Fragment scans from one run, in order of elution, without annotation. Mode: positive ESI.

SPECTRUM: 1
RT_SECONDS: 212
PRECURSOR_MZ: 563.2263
337.104 | 100%
249.110 | 23%
249.147 | 18%
338.107 | 9%
561.333 | 6%
235.183 | 6%
561.396 | 5%
335.148 | 5%
212.001 | 5%
545.969 | 5%
247.119 | 5%
316.090 | 5%
337.184 | 5%
250.149 | 4%
END

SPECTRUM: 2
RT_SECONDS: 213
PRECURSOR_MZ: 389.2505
389.251 | 100%
337.108 | 10%
369.135 | 9%
387.145 | 6%
351.130 | 5%
305.085 | 5%
370.143 | 5%
352.138 | 4%
195.076 | 4%
159.114 | 3%
167.069 | 3%
179.002 | 3%
215.071 | 3%
149.059 | 3%
END

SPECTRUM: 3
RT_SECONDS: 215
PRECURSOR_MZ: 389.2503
389.252 | 100%
217.083 | 19%
371.260 | 9%
387.213 | 8%
372.266 | 6%
133.066 | 5%
337.107 | 5%
387.168 | 5%
117.068 | 5%
285.172 | 5%
307.085 | 5%
280.114 | 4%
238.252 | 4%
214.045 | 4%
END

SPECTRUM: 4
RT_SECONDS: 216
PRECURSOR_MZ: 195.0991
195.101 | 100%
184.083 | 8%
186.192 | 8%
166.112 | 8%
99.043 | 7%
147.023 | 7%
149.135 | 7%
97.992 | 6%
131.948 | 6%
135.077 | 6%
155.102 | 6%
190.956 | 6%
100.979 | 6%
176.910 | 5%
END

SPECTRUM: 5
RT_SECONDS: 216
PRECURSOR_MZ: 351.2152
351.215 | 100%
349.200 | 10%
349.167 | 3%
247.085 | 2%
191.081 | 2%
349.241 | 2%
335.185 | 2%
81.069 | 2%
327.055 | 2%
263.162 | 2%
284.122 | 2%
249.156 | 2%
111.088 | 2%
293.132 | 2%
END

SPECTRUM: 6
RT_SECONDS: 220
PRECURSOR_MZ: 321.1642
321.167 | 100%
319.194 | 18%
301.157 | 14%
188.120 | 13%
303.163 | 12%
304.187 | 12%
238.157 | 12%
249.144 | 12%
93.060 | 10%
269.061 | 10%
319.150 | 9%
274.092 | 9%
150.093 | 9%
277.176 | 9%
END

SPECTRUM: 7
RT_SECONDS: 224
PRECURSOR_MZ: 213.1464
213.147 | 100%
176.153 | 22%
150.062 | 19%
191.100 | 12%
195.145 | 12%
174.089 | 11%
124.083 | 10%
143.052 | 10%
95.084 | 10%
167.102 | 9%
189.077 | 9%
159.001 | 9%
166.116 | 9%
118.075 | 9%
END

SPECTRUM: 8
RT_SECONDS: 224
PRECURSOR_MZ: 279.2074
279.205 | 100%
164.109 | 18%
220.170 | 15%
137.098 | 14%
105.073 | 11%
134.115 | 9%
99.082 | 9%
183.098 | 8%
143.002 | 8%
157.037 | 8%
207.056 | 8%
224.101 | 8%
159.052 | 7%
99.044 | 7%
END

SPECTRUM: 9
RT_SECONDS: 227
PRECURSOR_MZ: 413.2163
413.211 | 100%
411.171 | 18%
283.048 | 13%
133.064 | 13%
223.146 | 12%
286.115 | 10%
239.002 | 10%
313.096 | 9%
333.230 | 9%
147.044 | 9%
126.091 | 9%
161.096 | 9%
225.146 | 9%
243.050 | 9%
END

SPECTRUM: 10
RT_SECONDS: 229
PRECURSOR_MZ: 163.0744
163.075 | 100%
105.034 | 56%
137.058 | 18%
95.048 | 14%
106.038 | 14%
107.018 | 7%
151.070 | 7%
79.055 | 6%
131.047 | 5%
113.965 | 5%
148.087 | 4%
140.032 | 4%
END

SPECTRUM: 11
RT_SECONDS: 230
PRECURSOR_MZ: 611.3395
180.102 | 100%
303.167 | 46%
611.345 | 31%
181.103 | 24%
609.328 | 17%
155.097 | 16%
451.236 | 12%
347.172 | 11%
138.093 | 11%
369.141 | 11%
124.074 | 11%
267.108 | 11%
305.191 | 10%
420.129 | 10%
END

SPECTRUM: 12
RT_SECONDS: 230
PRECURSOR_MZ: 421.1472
421.148 | 100%
419.240 | 7%
419.211 | 5%
236.069 | 2%
367.262 | 2%
149.095 | 2%
361.198 | 2%
170.064 | 2%
357.131 | 2%
329.714 | 2%
347.229 | 2%
265.235 | 2%
333.266 | 2%
187.136 | 2%
END

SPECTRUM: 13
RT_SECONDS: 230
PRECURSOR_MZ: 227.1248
227.127 | 100%
209.148 | 24%
105.032 | 23%
149.060 | 20%
181.945 | 16%
163.939 | 12%
167.104 | 12%
175.085 | 12%
204.966 | 10%
165.063 | 9%
215.129 | 9%
150.983 | 9%
173.069 | 9%
211.135 | 9%
END

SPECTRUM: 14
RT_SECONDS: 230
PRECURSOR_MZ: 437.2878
437.291 | 100%
435.232 | 27%
435.265 | 25%
421.232 | 9%
234.059 | 9%
403.200 | 9%
238.146 | 8%
215.019 | 7%
275.177 | 6%
248.109 | 5%
133.062 | 5%
143.089 | 5%
145.078 | 5%
251.163 | 5%
END

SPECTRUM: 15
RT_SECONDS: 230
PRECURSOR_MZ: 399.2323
399.234 | 100%
149.059 | 16%
397.225 | 16%
272.134 | 10%
249.162 | 10%
251.988 | 9%
173.133 | 8%
308.204 | 8%
155.063 | 8%
197.107 | 8%
139.081 | 7%
207.146 | 7%
160.079 | 7%
194.165 | 7%
END

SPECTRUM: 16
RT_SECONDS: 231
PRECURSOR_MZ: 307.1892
307.185 | 100%
305.170 | 17%
127.093 | 13%
83.050 | 12%
257.836 | 12%
193.944 | 11%
251.068 | 11%
209.192 | 11%
305.132 | 11%
143.027 | 11%
171.115 | 11%
165.093 | 10%
265.005 | 10%
230.994 | 10%
END

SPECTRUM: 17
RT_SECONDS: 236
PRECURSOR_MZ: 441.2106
441.213 | 100%
117.092 | 10%
99.078 | 10%
211.095 | 8%
189.110 | 7%
223.137 | 7%
334.109 | 6%
214.126 | 6%
139.080 | 6%
197.010 | 6%
334.741 | 6%
439.198 | 6%
426.312 | 5%
381.141 | 5%
END

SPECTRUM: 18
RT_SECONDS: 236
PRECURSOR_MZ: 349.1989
349.200 | 100%
347.181 | 10%
347.215 | 7%
287.031 | 5%
101.058 | 5%
333.093 | 5%
347.253 | 4%
309.163 | 4%
179.140 | 4%
149.048 | 4%
157.090 | 4%
179.085 | 4%
203.138 | 4%
193.168 | 4%
END

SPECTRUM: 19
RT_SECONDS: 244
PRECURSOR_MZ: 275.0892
275.090 | 100%
113.122 | 6%
234.115 | 6%
247.092 | 6%
213.048 | 5%
267.782 | 5%
146.103 | 5%
251.120 | 5%
97.066 | 5%
259.128 | 5%
257.183 | 4%
259.205 | 4%
226.132 | 4%
172.107 | 4%
END

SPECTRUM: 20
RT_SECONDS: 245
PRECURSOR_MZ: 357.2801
357.282 | 100%
355.287 | 16%
135.117 | 14%
163.074 | 14%
187.146 | 13%
149.128 | 13%
121.101 | 12%
201.162 | 10%
261.183 | 10%
355.262 | 10%
93.070 | 9%
355.223 | 9%
109.103 | 9%
251.107 | 9%
END

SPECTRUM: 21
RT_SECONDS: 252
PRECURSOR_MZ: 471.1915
471.190 | 100%
245.070 | 52%
319.104 | 16%
301.091 | 14%
469.285 | 14%
227.060 | 11%
264.090 | 11%
209.050 | 10%
355.259 | 10%
373.279 | 9%
125.095 | 9%
261.115 | 8%
263.075 | 8%
159.115 | 7%
END

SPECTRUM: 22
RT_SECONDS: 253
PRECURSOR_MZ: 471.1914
471.191 | 100%
245.066 | 34%
301.092 | 27%
227.058 | 26%
469.232 | 19%
239.167 | 16%
153.093 | 16%
355.259 | 16%
228.071 | 15%
163.078 | 14%
462.273 | 13%
290.055 | 13%
246.157 | 12%
153.021 | 12%
END

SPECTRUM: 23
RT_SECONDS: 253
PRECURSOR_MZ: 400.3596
400.358 | 100%
163.073 | 19%
245.075 | 15%
197.012 | 12%
149.059 | 10%
150.074 | 8%
344.143 | 8%
215.130 | 8%
262.107 | 7%
175.114 | 7%
320.151 | 7%
227.129 | 7%
189.091 | 7%
347.226 | 7%
END

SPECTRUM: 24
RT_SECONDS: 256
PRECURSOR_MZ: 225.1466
225.146 | 100%
184.095 | 18%
194.107 | 18%
105.033 | 15%
203.112 | 15%
81.068 | 14%
202.106 | 12%
125.099 | 10%
149.056 | 9%
179.105 | 9%
133.952 | 9%
185.155 | 9%
95.085 | 9%
99.040 | 8%
END

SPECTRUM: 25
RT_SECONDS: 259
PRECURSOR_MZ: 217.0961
105.035 | 100%
195.048 | 78%
215.022 | 69%
204.052 | 66%
195.008 | 49%
175.068 | 45%
191.989 | 42%
199.120 | 41%
152.954 | 38%
196.077 | 37%
160.986 | 36%
175.959 | 34%
169.992 | 33%
174.996 | 33%
END

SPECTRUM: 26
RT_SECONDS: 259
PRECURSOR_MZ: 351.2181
349.186 | 100%
334.207 | 57%
208.098 | 47%
219.070 | 37%
149.056 | 35%
297.223 | 34%
299.198 | 34%
83.080 | 33%
239.129 | 32%
265.151 | 32%
207.143 | 31%
267.171 | 28%
305.177 | 28%
168.061 | 27%
END

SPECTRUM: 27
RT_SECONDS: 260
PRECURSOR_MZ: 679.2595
365.136 | 100%
337.104 | 54%
366.138 | 31%
338.107 | 14%
363.184 | 8%
337.037 | 4%
177.063 | 4%
353.234 | 4%
676.310 | 3%
151.122 | 3%
364.964 | 3%
367.210 | 3%
367.141 | 3%
497.787 | 3%
END

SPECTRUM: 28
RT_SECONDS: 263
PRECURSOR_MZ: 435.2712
435.276 | 100%
433.256 | 51%
141.098 | 7%
133.099 | 7%
158.098 | 7%
277.122 | 7%
329.159 | 6%
405.892 | 6%
177.134 | 6%
252.186 | 6%
109.099 | 6%
198.189 | 5%
137.020 | 5%
124.071 | 5%
END

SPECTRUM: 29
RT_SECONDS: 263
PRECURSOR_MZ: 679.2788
365.136 | 100%
337.104 | 42%
366.141 | 18%
338.110 | 13%
335.234 | 4%
369.198 | 4%
677.456 | 4%
387.200 | 3%
335.176 | 3%
365.230 | 3%
579.241 | 3%
243.099 | 3%
365.196 | 3%
86.099 | 3%
END

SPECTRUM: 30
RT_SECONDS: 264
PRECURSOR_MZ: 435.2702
435.272 | 100%
433.257 | 29%
433.216 | 19%
418.299 | 7%
217.073 | 7%
399.254 | 7%
413.082 | 6%
147.042 | 6%
314.145 | 6%
211.139 | 5%
415.300 | 5%
116.018 | 4%
276.147 | 4%
433.366 | 4%
END

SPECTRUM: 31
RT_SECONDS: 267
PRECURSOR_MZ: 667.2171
353.101 | 100%
337.105 | 35%
354.104 | 16%
338.108 | 9%
353.230 | 4%
357.165 | 3%
365.137 | 3%
335.229 | 2%
665.322 | 2%
305.135 | 2%
664.273 | 2%
339.113 | 2%
337.216 | 2%
339.208 | 2%
END

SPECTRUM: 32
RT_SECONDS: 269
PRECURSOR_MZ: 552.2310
529.214 | 100%
413.236 | 53%
431.249 | 20%
549.373 | 16%
511.207 | 16%
395.225 | 15%
414.237 | 14%
549.324 | 13%
337.118 | 11%
530.209 | 11%
547.221 | 10%
493.184 | 9%
512.209 | 9%
531.216 | 8%
END

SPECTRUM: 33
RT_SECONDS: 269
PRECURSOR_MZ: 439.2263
437.288 | 100%
437.245 | 98%
397.263 | 60%
135.118 | 49%
311.133 | 38%
326.232 | 35%
206.163 | 34%
282.061 | 34%
406.131 | 32%
351.252 | 31%
155.098 | 30%
436.235 | 30%
227.129 | 29%
233.074 | 29%
END

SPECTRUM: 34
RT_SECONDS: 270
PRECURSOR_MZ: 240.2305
163.076 | 100%
240.234 | 64%
105.033 | 31%
117.094 | 16%
234.987 | 14%
215.118 | 12%
226.923 | 11%
113.094 | 10%
215.027 | 10%
183.102 | 10%
153.129 | 9%
221.139 | 9%
112.041 | 9%
142.070 | 9%
END

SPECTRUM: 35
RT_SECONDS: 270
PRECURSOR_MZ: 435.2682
435.272 | 100%
433.258 | 9%
227.125 | 9%
433.213 | 8%
317.165 | 7%
155.108 | 7%
245.138 | 6%
335.178 | 5%
432.770 | 5%
232.110 | 5%
113.058 | 5%
191.120 | 5%
299.892 | 4%
416.737 | 4%
END

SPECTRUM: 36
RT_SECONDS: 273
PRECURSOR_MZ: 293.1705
293.169 | 100%
183.095 | 21%
235.126 | 20%
259.213 | 19%
177.165 | 17%
277.213 | 16%
195.046 | 15%
209.114 | 14%
167.070 | 14%
93.069 | 13%
149.132 | 13%
177.127 | 13%
258.182 | 13%
271.140 | 13%
END

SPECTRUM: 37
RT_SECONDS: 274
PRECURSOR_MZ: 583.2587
583.252 | 100%
297.126 | 48%
337.108 | 13%
267.156 | 13%
581.356 | 11%
298.121 | 11%
449.201 | 10%
428.125 | 9%
580.345 | 8%
269.130 | 8%
340.655 | 8%
248.061 | 7%
528.287 | 7%
173.873 | 7%
END

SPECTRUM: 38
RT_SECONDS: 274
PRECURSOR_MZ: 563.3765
563.374 | 100%
561.342 | 6%
337.107 | 4%
543.293 | 3%
407.171 | 3%
213.117 | 3%
561.261 | 3%
560.329 | 3%
227.132 | 3%
385.311 | 2%
505.306 | 2%
192.061 | 2%
523.519 | 2%
150.105 | 1%
END

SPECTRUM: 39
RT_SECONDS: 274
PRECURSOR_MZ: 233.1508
233.151 | 100%
218.069 | 21%
209.067 | 15%
215.029 | 15%
132.043 | 10%
200.118 | 10%
211.048 | 10%
181.038 | 9%
172.073 | 9%
207.052 | 8%
160.993 | 8%
210.104 | 7%
175.113 | 7%
209.257 | 7%
END

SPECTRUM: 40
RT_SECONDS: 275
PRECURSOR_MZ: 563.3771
563.373 | 100%
561.340 | 6%
337.105 | 5%
227.129 | 4%
561.295 | 4%
171.098 | 2%
373.181 | 2%
243.907 | 2%
464.154 | 2%
193.119 | 2%
369.249 | 2%
417.259 | 2%
317.053 | 1%
347.182 | 1%
END

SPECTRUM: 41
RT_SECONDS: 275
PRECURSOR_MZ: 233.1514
233.149 | 100%
209.064 | 25%
105.033 | 16%
128.022 | 12%
220.145 | 11%
229.081 | 10%
95.044 | 9%
220.051 | 9%
137.059 | 8%
158.072 | 8%
192.088 | 7%
155.101 | 7%
167.029 | 7%
149.011 | 6%
END

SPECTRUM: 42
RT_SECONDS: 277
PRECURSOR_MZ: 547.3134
337.104 | 100%
511.292 | 27%
529.298 | 25%
545.314 | 23%
338.099 | 22%
387.236 | 19%
547.320 | 18%
355.219 | 17%
359.208 | 16%
369.229 | 16%
218.120 | 13%
341.198 | 12%
373.221 | 12%
233.090 | 11%
END

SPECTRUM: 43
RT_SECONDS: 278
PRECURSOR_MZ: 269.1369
269.138 | 100%
95.086 | 9%
251.172 | 9%
251.193 | 9%
190.995 | 8%
214.050 | 8%
248.124 | 6%
149.104 | 6%
131.086 | 6%
135.117 | 6%
152.946 | 5%
256.902 | 5%
101.057 | 5%
240.168 | 5%
END

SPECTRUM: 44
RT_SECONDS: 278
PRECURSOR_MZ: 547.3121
337.103 | 100%
387.241 | 21%
338.105 | 17%
359.209 | 16%
529.307 | 14%
227.128 | 13%
293.178 | 11%
415.238 | 11%
545.349 | 11%
353.143 | 8%
233.074 | 8%
545.294 | 8%
245.134 | 8%
335.224 | 8%
END

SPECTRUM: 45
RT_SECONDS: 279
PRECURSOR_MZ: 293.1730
293.172 | 100%
123.041 | 35%
107.089 | 7%
235.134 | 7%
203.038 | 6%
119.086 | 6%
143.105 | 6%
276.162 | 6%
286.175 | 6%
291.193 | 6%
152.083 | 5%
191.117 | 5%
219.028 | 5%
181.123 | 5%
END

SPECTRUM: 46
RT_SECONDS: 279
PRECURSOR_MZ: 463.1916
463.196 | 100%
461.285 | 14%
250.132 | 13%
461.250 | 12%
207.093 | 9%
111.127 | 9%
150.093 | 9%
461.336 | 9%
110.070 | 8%
293.172 | 8%
451.803 | 8%
179.112 | 8%
419.709 | 8%
135.089 | 7%
END

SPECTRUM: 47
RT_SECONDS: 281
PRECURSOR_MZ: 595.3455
180.102 | 100%
303.168 | 43%
305.189 | 37%
595.348 | 31%
181.105 | 28%
593.310 | 21%
304.168 | 18%
470.265 | 14%
124.078 | 14%
337.108 | 12%
123.081 | 10%
349.136 | 10%
593.367 | 10%
326.127 | 10%
END

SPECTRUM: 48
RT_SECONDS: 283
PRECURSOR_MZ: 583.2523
337.105 | 100%
338.108 | 15%
335.219 | 13%
337.241 | 4%
581.335 | 3%
269.138 | 3%
339.117 | 3%
195.100 | 2%
338.204 | 2%
334.177 | 2%
538.217 | 2%
267.154 | 1%
270.139 | 1%
419.194 | 1%
END

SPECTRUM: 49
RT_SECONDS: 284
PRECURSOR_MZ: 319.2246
319.227 | 100%
317.204 | 9%
245.858 | 8%
273.217 | 8%
99.081 | 8%
149.035 | 8%
143.045 | 7%
303.152 | 7%
267.159 | 7%
285.189 | 7%
264.782 | 7%
287.039 | 6%
307.146 | 6%
259.168 | 6%
END

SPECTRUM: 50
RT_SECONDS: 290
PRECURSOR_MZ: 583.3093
583.315 | 100%
337.105 | 48%
581.330 | 17%
267.158 | 15%
269.136 | 14%
581.374 | 12%
523.325 | 10%
465.014 | 10%
580.358 | 9%
268.169 | 9%
124.043 | 8%
353.190 | 8%
107.050 | 8%
178.967 | 8%
END

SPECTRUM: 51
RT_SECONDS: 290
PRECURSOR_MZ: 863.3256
177.054 | 100%
137.059 | 22%
178.057 | 22%
145.031 | 15%
321.265 | 11%
575.264 | 10%
646.665 | 10%
702.789 | 10%
444.713 | 9%
529.212 | 9%
695.300 | 9%
163.060 | 9%
311.085 | 8%
669.281 | 8%
END

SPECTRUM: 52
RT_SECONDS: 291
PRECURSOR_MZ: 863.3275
177.056 | 100%
145.031 | 20%
178.057 | 20%
466.299 | 16%
775.420 | 13%
558.235 | 13%
740.265 | 13%
255.185 | 13%
476.215 | 13%
188.081 | 12%
283.007 | 12%
667.333 | 12%
452.060 | 11%
214.054 | 11%
END

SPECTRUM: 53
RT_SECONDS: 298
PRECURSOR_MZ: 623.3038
623.307 | 100%
621.415 | 60%
209.078 | 19%
337.109 | 17%
435.194 | 15%
163.075 | 12%
401.209 | 12%
307.179 | 11%
544.023 | 10%
178.060 | 9%
437.214 | 9%
297.176 | 9%
613.724 | 9%
107.086 | 8%
END

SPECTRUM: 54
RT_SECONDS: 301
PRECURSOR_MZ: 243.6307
210.120 | 100%
209.100 | 94%
196.103 | 72%
232.118 | 72%
183.009 | 68%
183.034 | 60%
220.178 | 60%
166.089 | 57%
226.181 | 57%
97.099 | 53%
123.080 | 47%
148.118 | 47%
173.125 | 47%
198.183 | 47%
END

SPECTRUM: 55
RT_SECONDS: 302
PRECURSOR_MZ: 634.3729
337.111 | 100%
613.354 | 69%
631.387 | 68%
632.335 | 66%
239.095 | 61%
373.084 | 58%
632.385 | 55%
631.362 | 51%
128.067 | 48%
443.295 | 48%
631.458 | 48%
154.948 | 47%
305.077 | 47%
577.180 | 47%
END

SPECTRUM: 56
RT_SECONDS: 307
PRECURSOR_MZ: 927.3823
927.382 | 100%
923.010 | 97%
867.366 | 27%
924.021 | 20%
925.004 | 15%
807.337 | 13%
790.991 | 13%
365.211 | 12%
627.178 | 11%
181.096 | 10%
167.085 | 9%
381.971 | 9%
923.086 | 9%
791.031 | 9%
END

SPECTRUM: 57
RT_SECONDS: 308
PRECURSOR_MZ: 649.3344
337.105 | 100%
335.219 | 28%
338.108 | 18%
337.233 | 3%
336.219 | 3%
339.112 | 3%
437.201 | 3%
647.375 | 2%
149.058 | 2%
647.425 | 2%
222.051 | 1%
338.239 | 1%
229.177 | 1%
543.931 | 1%
END

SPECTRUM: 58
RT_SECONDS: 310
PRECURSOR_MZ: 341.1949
163.075 | 100%
341.190 | 54%
105.033 | 18%
339.111 | 11%
175.079 | 8%
164.078 | 7%
81.070 | 7%
339.171 | 7%
285.135 | 6%
153.129 | 6%
246.915 | 6%
247.207 | 6%
339.244 | 5%
231.087 | 5%
END

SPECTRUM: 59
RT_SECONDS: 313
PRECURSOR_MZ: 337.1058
337.105 | 100%
335.221 | 14%
335.179 | 2%
193.122 | 1%
308.712 | 1%
319.352 | 1%
229.112 | 1%
150.038 | 1%
END

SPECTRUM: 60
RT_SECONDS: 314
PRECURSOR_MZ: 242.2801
226.216 | 100%
139.999 | 93%
123.076 | 76%
201.146 | 76%
165.075 | 64%
228.128 | 64%
134.929 | 60%
131.086 | 57%
99.032 | 55%
95.051 | 50%
105.033 | 48%
224.175 | 43%
END

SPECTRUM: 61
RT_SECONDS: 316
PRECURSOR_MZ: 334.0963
149.060 | 100%
334.096 | 24%
150.063 | 13%
105.034 | 11%
215.024 | 4%
197.012 | 3%
179.001 | 2%
END

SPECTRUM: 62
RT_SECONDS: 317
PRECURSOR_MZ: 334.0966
149.060 | 100%
334.096 | 33%
105.034 | 15%
150.063 | 13%
215.023 | 4%
197.012 | 4%
179.002 | 2%
285.064 | 2%
267.053 | 1%
151.065 | 1%
END

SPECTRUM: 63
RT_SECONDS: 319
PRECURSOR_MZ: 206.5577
105.033 | 100%
195.048 | 46%
204.055 | 37%
106.036 | 33%
179.003 | 26%
197.015 | 25%
148.086 | 23%
165.116 | 22%
150.981 | 19%
160.991 | 13%
196.055 | 11%
84.045 | 10%
95.046 | 9%
153.086 | 9%
END

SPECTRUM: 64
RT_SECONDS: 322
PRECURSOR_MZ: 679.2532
365.137 | 100%
337.104 | 48%
366.139 | 24%
338.109 | 10%
355.284 | 5%
263.240 | 5%
367.143 | 3%
334.097 | 3%
363.251 | 2%
362.237 | 2%
356.305 | 2%
363.219 | 2%
339.105 | 2%
365.047 | 1%
END

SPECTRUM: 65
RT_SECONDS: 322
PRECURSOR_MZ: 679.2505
365.136 | 100%
337.105 | 53%
366.138 | 22%
338.108 | 11%
677.447 | 5%
367.141 | 4%
338.076 | 2%
193.100 | 2%
365.059 | 1%
439.675 | 1%
367.240 | 1%
232.163 | 1%
365.356 | 1%
265.005 | 1%
END

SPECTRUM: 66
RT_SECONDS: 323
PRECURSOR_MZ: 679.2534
365.137 | 100%
337.106 | 58%
366.141 | 30%
338.106 | 11%
367.134 | 5%
677.445 | 4%
365.068 | 2%
338.073 | 2%
677.380 | 2%
416.266 | 2%
109.066 | 1%
184.071 | 1%
335.205 | 1%
355.273 | 1%
END

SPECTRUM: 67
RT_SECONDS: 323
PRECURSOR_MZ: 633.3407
337.104 | 100%
338.107 | 21%
319.227 | 19%
365.137 | 12%
320.222 | 8%
339.115 | 8%
295.240 | 6%
337.025 | 5%
415.231 | 5%
105.037 | 5%
95.086 | 5%
633.337 | 5%
379.268 | 5%
411.713 | 5%
END

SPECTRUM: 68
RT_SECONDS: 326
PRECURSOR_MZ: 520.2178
149.059 | 100%
184.074 | 62%
293.104 | 15%
294.100 | 14%
337.126 | 14%
193.090 | 12%
275.142 | 12%
517.290 | 12%
275.161 | 11%
517.389 | 11%
150.064 | 10%
360.277 | 9%
389.207 | 9%
221.152 | 9%
END

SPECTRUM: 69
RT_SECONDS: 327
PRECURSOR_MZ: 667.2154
337.105 | 100%
338.109 | 26%
339.250 | 25%
373.225 | 19%
353.100 | 14%
355.214 | 14%
665.351 | 9%
233.079 | 8%
337.237 | 7%
339.116 | 7%
664.338 | 6%
337.203 | 6%
391.236 | 6%
229.075 | 4%
END

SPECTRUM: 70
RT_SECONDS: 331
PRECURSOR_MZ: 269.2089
269.209 | 100%
251.204 | 15%
155.082 | 8%
175.044 | 7%
167.042 | 7%
85.066 | 7%
139.151 | 6%
252.200 | 6%
95.045 | 5%
185.071 | 5%
190.967 | 5%
234.150 | 5%
251.166 | 5%
84.953 | 5%
END

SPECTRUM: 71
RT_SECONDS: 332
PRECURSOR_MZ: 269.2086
251.204 | 100%
141.086 | 42%
187.102 | 30%
179.011 | 29%
105.073 | 25%
207.213 | 20%
204.119 | 18%
195.142 | 17%
110.098 | 17%
246.140 | 17%
131.072 | 15%
139.073 | 15%
149.130 | 15%
95.087 | 14%
END

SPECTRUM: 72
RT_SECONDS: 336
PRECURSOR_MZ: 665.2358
351.120 | 100%
337.105 | 91%
338.108 | 21%
352.127 | 20%
337.061 | 4%
663.342 | 4%
353.127 | 3%
663.427 | 2%
335.217 | 2%
336.144 | 2%
663.475 | 2%
599.328 | 2%
505.259 | 2%
121.102 | 1%
END

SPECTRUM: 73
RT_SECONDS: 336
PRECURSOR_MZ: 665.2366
351.121 | 100%
337.106 | 97%
338.108 | 22%
352.124 | 21%
663.335 | 5%
353.121 | 4%
663.372 | 3%
339.110 | 3%
663.418 | 2%
367.059 | 2%
143.108 | 2%
314.871 | 2%
441.283 | 2%
662.398 | 2%
END

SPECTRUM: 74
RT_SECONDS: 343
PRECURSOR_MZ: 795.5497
795.542 | 100%
793.458 | 16%
178.147 | 8%
384.251 | 8%
438.963 | 8%
159.115 | 8%
625.392 | 8%
191.099 | 7%
442.074 | 7%
792.468 | 7%
556.375 | 7%
451.051 | 7%
177.117 | 7%
454.302 | 7%
END

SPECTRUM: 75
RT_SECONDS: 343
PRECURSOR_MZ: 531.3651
531.367 | 100%
529.350 | 77%
149.060 | 40%
141.999 | 24%
189.123 | 24%
358.247 | 23%
415.285 | 21%
103.038 | 20%
241.118 | 20%
197.161 | 19%
109.899 | 18%
485.149 | 18%
529.305 | 18%
511.393 | 17%
END

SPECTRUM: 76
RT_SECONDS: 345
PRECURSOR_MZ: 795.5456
795.539 | 100%
593.292 | 11%
365.141 | 10%
480.330 | 9%
243.161 | 9%
251.130 | 9%
420.156 | 8%
486.182 | 8%
792.466 | 8%
245.077 | 7%
281.052 | 7%
79.053 | 7%
275.194 | 7%
294.981 | 7%
END

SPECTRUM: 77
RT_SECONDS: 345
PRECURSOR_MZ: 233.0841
190.103 | 100%
202.966 | 95%
179.105 | 92%
209.074 | 81%
167.971 | 76%
105.031 | 54%
156.030 | 51%
END

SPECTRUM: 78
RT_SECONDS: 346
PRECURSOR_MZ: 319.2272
261.181 | 100%
317.201 | 80%
301.220 | 78%
240.017 | 70%
151.067 | 67%
237.055 | 67%
119.093 | 59%
178.124 | 57%
240.170 | 56%
310.170 | 54%
298.250 | 52%
93.070 | 50%
117.999 | 50%
256.163 | 50%
END

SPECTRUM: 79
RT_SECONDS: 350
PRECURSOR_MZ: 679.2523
337.105 | 100%
365.136 | 61%
338.108 | 18%
366.139 | 18%
339.111 | 4%
367.141 | 3%
676.402 | 2%
676.902 | 2%
677.408 | 1%
365.042 | 1%
END

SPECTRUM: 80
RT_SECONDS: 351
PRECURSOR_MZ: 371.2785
371.275 | 100%
109.100 | 11%
105.033 | 10%
369.267 | 10%
369.238 | 9%
328.129 | 9%
155.142 | 8%
97.060 | 7%
121.068 | 7%
252.051 | 7%
335.253 | 7%
344.158 | 7%
187.112 | 6%
124.087 | 6%
END

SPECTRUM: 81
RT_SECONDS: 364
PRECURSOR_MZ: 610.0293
610.031 | 100%
608.368 | 29%
89.059 | 19%
133.087 | 18%
177.110 | 16%
603.031 | 11%
608.026 | 11%
144.074 | 11%
85.102 | 11%
247.206 | 11%
210.114 | 10%
317.207 | 8%
221.136 | 8%
451.234 | 8%
END

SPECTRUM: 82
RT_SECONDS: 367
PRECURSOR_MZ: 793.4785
793.477 | 100%
790.998 | 45%
791.504 | 36%
133.086 | 9%
291.229 | 6%
89.060 | 5%
247.203 | 5%
177.114 | 4%
407.199 | 4%
165.091 | 3%
495.256 | 3%
451.235 | 3%
221.137 | 2%
321.242 | 2%
END

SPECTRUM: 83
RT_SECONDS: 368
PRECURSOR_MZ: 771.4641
771.464 | 100%
768.986 | 45%
769.485 | 44%
133.086 | 13%
291.235 | 6%
177.111 | 5%
89.058 | 4%
451.230 | 4%
247.209 | 3%
221.138 | 3%
760.975 | 3%
769.407 | 3%
199.124 | 3%
144.079 | 3%
END

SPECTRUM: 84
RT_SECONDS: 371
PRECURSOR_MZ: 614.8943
614.892 | 100%
337.106 | 54%
89.059 | 30%
606.876 | 23%
133.085 | 21%
606.385 | 18%
603.912 | 14%
247.203 | 13%
543.307 | 12%
291.231 | 11%
338.112 | 11%
612.415 | 11%
177.112 | 11%
451.231 | 10%
END

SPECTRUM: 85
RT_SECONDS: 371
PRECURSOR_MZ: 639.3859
639.386 | 100%
636.907 | 25%
637.408 | 17%
133.085 | 10%
177.112 | 6%
89.060 | 6%
628.896 | 5%
628.398 | 5%
365.135 | 4%
247.207 | 3%
210.117 | 3%
85.103 | 3%
451.232 | 2%
243.150 | 2%
END

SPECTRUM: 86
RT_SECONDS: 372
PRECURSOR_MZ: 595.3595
595.357 | 100%
592.879 | 18%
593.382 | 16%
133.086 | 13%
89.060 | 7%
177.113 | 7%
584.865 | 6%
592.354 | 6%
584.361 | 5%
247.205 | 5%
593.333 | 5%
199.125 | 4%
585.375 | 4%
155.099 | 3%
END

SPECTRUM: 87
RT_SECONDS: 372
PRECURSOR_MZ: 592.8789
592.879 | 100%
177.113 | 44%
584.363 | 36%
89.057 | 31%
133.089 | 31%
584.878 | 30%
85.102 | 21%
247.206 | 21%
155.098 | 20%
590.398 | 18%
291.232 | 16%
521.304 | 16%
582.398 | 13%
102.067 | 13%
END

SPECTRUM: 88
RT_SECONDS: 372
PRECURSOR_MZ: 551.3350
551.330 | 100%
549.342 | 11%
89.061 | 11%
548.858 | 10%
133.086 | 10%
177.112 | 7%
247.206 | 7%
540.338 | 7%
121.064 | 6%
291.228 | 6%
477.270 | 5%
548.823 | 5%
221.140 | 5%
548.344 | 4%
END

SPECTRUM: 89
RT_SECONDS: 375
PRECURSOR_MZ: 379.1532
379.152 | 100%
377.235 | 12%
319.228 | 11%
359.219 | 7%
324.178 | 7%
195.126 | 6%
319.307 | 5%
363.319 | 5%
179.008 | 5%
109.100 | 4%
372.739 | 4%
81.066 | 4%
99.115 | 4%
159.116 | 4%
END

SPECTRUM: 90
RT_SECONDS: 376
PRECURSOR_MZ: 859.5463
859.541 | 100%
855.581 | 6%
856.596 | 5%
439.147 | 3%
614.708 | 3%
540.367 | 3%
702.929 | 3%
481.279 | 3%
561.350 | 3%
857.589 | 3%
155.006 | 2%
271.191 | 2%
671.387 | 2%
333.248 | 2%
END

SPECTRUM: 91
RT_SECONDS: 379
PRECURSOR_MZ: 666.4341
184.074 | 100%
663.466 | 62%
666.433 | 53%
664.468 | 23%
185.078 | 8%
125.001 | 5%
365.143 | 3%
86.095 | 3%
177.112 | 3%
662.464 | 3%
663.349 | 3%
243.115 | 2%
186.074 | 2%
367.145 | 2%
END

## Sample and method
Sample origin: Homo sapiens
Acquired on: maXis
This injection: material: feces
Project: Danone fermentation study
Keywords: fecal, fermentation, fermented foods
